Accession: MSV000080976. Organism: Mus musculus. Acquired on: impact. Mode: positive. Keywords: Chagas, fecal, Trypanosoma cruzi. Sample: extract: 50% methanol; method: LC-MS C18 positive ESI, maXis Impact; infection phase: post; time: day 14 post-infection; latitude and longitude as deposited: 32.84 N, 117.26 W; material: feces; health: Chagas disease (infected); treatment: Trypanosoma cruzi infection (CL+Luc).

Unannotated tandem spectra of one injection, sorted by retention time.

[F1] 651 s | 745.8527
[99.0847,1]
[453.2979,1]
[475.3114,1]
[696.8079,2]
[697.1464,2]
[697.4736,2]
[726.1678,1]
[726.4862,2]
[743.5063,1]
[745.8418,100]

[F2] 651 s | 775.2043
[409.2691,2]
[438.2902,1]
[467.3109,2]
[496.3323,2]
[525.3566,1]
[697.1414,2]
[697.4728,2]
[760.1797,2]
[760.5146,2]
[775.1943,100]

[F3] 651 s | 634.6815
[87.0494,3]
[157.1291,2]
[175.1395,3]
[417.2650,2]
[447.2870,3]
[453.2995,2]
[505.3299,3]
[563.3796,3]
[631.4244,3]
[634.6732,100]

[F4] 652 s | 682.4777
[409.2682,44]
[431.2801,38]
[447.2950,39]
[460.3043,40]
[621.4208,40]
[678.9530,42]
[679.4610,62]
[680.4682,88]
[680.7162,100]
[680.9702,84]

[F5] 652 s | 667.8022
[117.0951,28]
[389.2514,35]
[438.2908,34]
[447.2952,36]
[496.3303,29]
[563.3726,29]
[621.4223,31]
[648.1084,82]
[648.4431,100]
[648.7830,48]

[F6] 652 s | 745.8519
[117.0932,1]
[157.1265,1]
[446.2877,1]
[682.1386,1]
[696.8090,1]
[697.1489,1]
[697.4789,1]
[726.4957,1]
[737.5024,1]
[745.8413,100]

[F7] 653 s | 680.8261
[409.2690,13]
[447.2921,15]
[489.3296,12]
[677.4586,66]
[677.7102,100]
[677.9592,86]
[678.2069,44]
[678.4583,35]
[678.7028,26]
[678.9487,21]

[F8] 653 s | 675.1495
[389.2539,75]
[402.2609,57]
[409.2694,100]
[431.2819,84]
[438.2900,83]
[447.2935,66]
[460.2997,62]
[489.3232,88]
[496.3317,57]
[518.3453,56]

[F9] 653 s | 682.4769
[402.2607,66]
[447.2952,55]
[460.3011,58]
[491.3194,51]
[621.4166,49]
[665.4443,54]
[679.4587,77]
[680.4659,100]
[680.7165,97]
[680.9683,85]

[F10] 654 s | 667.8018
[175.1358,63]
[380.2478,86]
[389.2525,100]
[409.2690,61]
[438.2907,82]
[447.2911,92]
[467.3087,82]
[621.4207,93]
[648.1089,85]
[648.4465,88]

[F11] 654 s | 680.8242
[402.2597,13]
[409.2650,13]
[433.2793,13]
[447.2922,14]
[677.4560,46]
[677.7092,100]
[677.9574,64]
[678.2103,47]
[678.4534,26]
[678.7064,21]

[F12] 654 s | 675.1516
[373.2416,62]
[380.2497,64]
[402.2625,64]
[409.2716,100]
[431.2804,93]
[433.2808,62]
[438.2896,97]
[447.2960,70]
[460.3019,65]
[489.3208,63]
